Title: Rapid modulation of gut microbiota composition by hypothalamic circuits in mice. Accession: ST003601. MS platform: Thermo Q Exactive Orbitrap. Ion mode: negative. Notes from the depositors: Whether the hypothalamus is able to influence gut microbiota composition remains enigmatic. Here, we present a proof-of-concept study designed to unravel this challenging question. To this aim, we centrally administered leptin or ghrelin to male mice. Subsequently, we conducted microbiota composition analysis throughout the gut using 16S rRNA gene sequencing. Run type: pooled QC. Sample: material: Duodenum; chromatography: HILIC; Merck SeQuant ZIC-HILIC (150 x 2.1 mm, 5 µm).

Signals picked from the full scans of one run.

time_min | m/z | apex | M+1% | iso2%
2.76 | 293.0779 | 2.9e5 | - | -
2.76 | 261.0072 | 2.7e5 | - | -
2.76 | 419.2288 | 2.5e5 | 21 | -
2.76 | 308.0985 | 2.2e5 | - | -
2.76 | 414.1994 | 1.8e5 | - | -
2.76 | 191.0319 | 1.7e5 | - | -
2.76 | 188.0571 | 1.7e5 | - | -
2.76 | 329.1908 | 1.5e5 | - | -
2.76 | 244.0465 | 8.7e4 | - | -
2.76 | 174.0418 | 7.1e4 | - | -
2.76 | 129.0337 | 5.9e4 | - | -
2.76 | 162.0494 | 4.2e4 | - | -
2.76 | 229.0872 | 4.1e4 | - | -
2.81 | 164.0132 | 5.3e5 | - | -
2.81 | 190.0729 | 4.7e5 | - | -
2.81 | 134.0506 | 4.0e5 | - | -
2.81 | 166.0101 | 2.1e5 | - | -
2.81 | 507.2231 | 1.6e5 | - | -
2.81 | 429.1766 | 9.6e4 | - | -
2.81 | 320.1174 | 9.5e4 | - | -
2.81 | 138.0572 | 9.5e4 | - | -
2.81 | 336.1489 | 7.5e4 | - | -
2.81 | 492.2425 | 6.5e4 | - | -
2.81 | 89.0281 | 6.2e4 | - | -
2.81 | 335.0231 | 4.6e4 | - | -
2.81 | 128.9609 | 4.0e4 | - | -
2.81 | 386.1924 | 3.9e4 | - | -
2.81 | 313.2388 | 3.8e4 | - | -
2.86 | 215.1041 | 5.2e5 | - | -
2.86 | 328.1877 | 3.0e5 | - | -
2.86 | 443.1922 | 2.2e5 | - | -
2.86 | 175.0258 | 1.7e5 | - | -
2.86 | 321.0949 | 1.2e5 | - | -
2.86 | 278.0993 | 7.7e4 | - | -
2.86 | 427.1073 | 4.9e4 | - | -
2.86 | 487.2368 | 3.7e4 | - | -
2.86 | 142.9250 | 3.7e4 | - | -
2.92 | 344.0399 | 5.7e5 | - | -
2.92 | 278.1066 | 1.6e5 | - | -
2.92 | 509.2751 | 1.3e5 | - | -
2.92 | 183.0051 | 1.2e5 | - | -
2.92 | 165.0236 | 1.2e5 | - | -
2.92 | 401.1818 | 9.9e4 | - | -
2.92 | 197.9904 | 8.7e4 | - | -
2.92 | 405.2134 | 5.0e4 | - | -
2.92 | 135.0212 | 4.3e4 | - | -
2.92 | 123.0213 | 3.6e4 | - | -
2.92 | 130.0883 | 2.6e4 | - | -
2.92 | 90.9855 | 2.6e4 | - | -
2.92 | 158.0581 | 2.6e4 | - | -
2.97 | 182.9822 | 4.1e5 | - | -
2.97 | 303.0028 | 2.3e5 | - | -
2.97 | 159.0309 | 2.2e5 | - | -
2.97 | 111.9764 | 1.9e5 | - | -
2.97 | 79.9576 | 1.7e5 | - | -
2.97 | 267.0751 | 1.6e5 | - | -
2.97 | 133.9930 | 1.3e5 | - | -
2.97 | 273.1088 | 1.0e5 | - | -
2.97 | 441.1762 | 7.3e4 | - | -
2.97 | 485.2212 | 5.9e4 | - | -
2.97 | 183.0574 | 5.5e4 | - | -
2.97 | 250.0392 | 5.0e4 | - | -
2.97 | 244.9858 | 3.0e4 | - | -
2.97 | 209.0670 | 3.0e4 | - | -
3.03 | 172.9114 | 4.9e5 | - | -
3.03 | 162.0571 | 4.5e5 | - | -
3.03 | 182.9982 | 2.9e5 | - | -
3.03 | 224.8039 | 2.6e5 | - | -
3.03 | 193.0362 | 1.4e5 | - | -
3.03 | 226.8017 | 1.4e5 | - | -
3.03 | 294.0940 | 1.0e5 | - | -
3.03 | 91.0126 | 6.9e4 | - | -
3.03 | 467.3015 | 2.4e4 | - | -
3.08 | 223.0649 | 1.5e5 | - | -
3.08 | 128.0704 | 1.4e5 | - | -
3.08 | 91.9903 | 1.0e5 | - | -
3.08 | 453.3050 | 4.0e4 | - | -
3.08 | 128.3213 | 3.9e4 | - | -
3.08 | 211.9871 | 2.9e4 | - | -
3.14 | 246.9922 | 1.2e5 | - | -
3.14 | 153.0205 | 8.4e4 | - | -
3.14 | 453.2862 | 2.8e4 | - | -
3.19 | 112.9825 | 6.2e4 | - | -
3.19 | 126.9304 | 3.3e4 | - | -
3.25 | 305.0814 | 4.4e5 | - | -
3.25 | 160.8430 | 4.3e5 | - | -
3.25 | 162.8402 | 3.8e5 | - | -
3.25 | 373.1731 | 2.2e5 | - | -
3.25 | 409.1494 | 1.9e5 | - | -
3.25 | 164.8371 | 1.4e5 | - | -
3.25 | 433.2084 | 1.2e5 | - | -
3.25 | 170.0550 | 7.0e4 | - | -
3.25 | 509.2385 | 5.0e4 | - | -
3.25 | 146.0372 | 4.7e4 | - | -
3.25 | 141.0318 | 4.7e4 | - | -
3.25 | 134.0372 | 4.6e4 | - | -
3.25 | 255.8220 | 4.5e4 | - | -
3.25 | 243.9679 | 4.2e4 | - | -
3.25 | 187.9424 | 3.7e4 | - | -
3.25 | 192.0676 | 3.0e4 | - | -
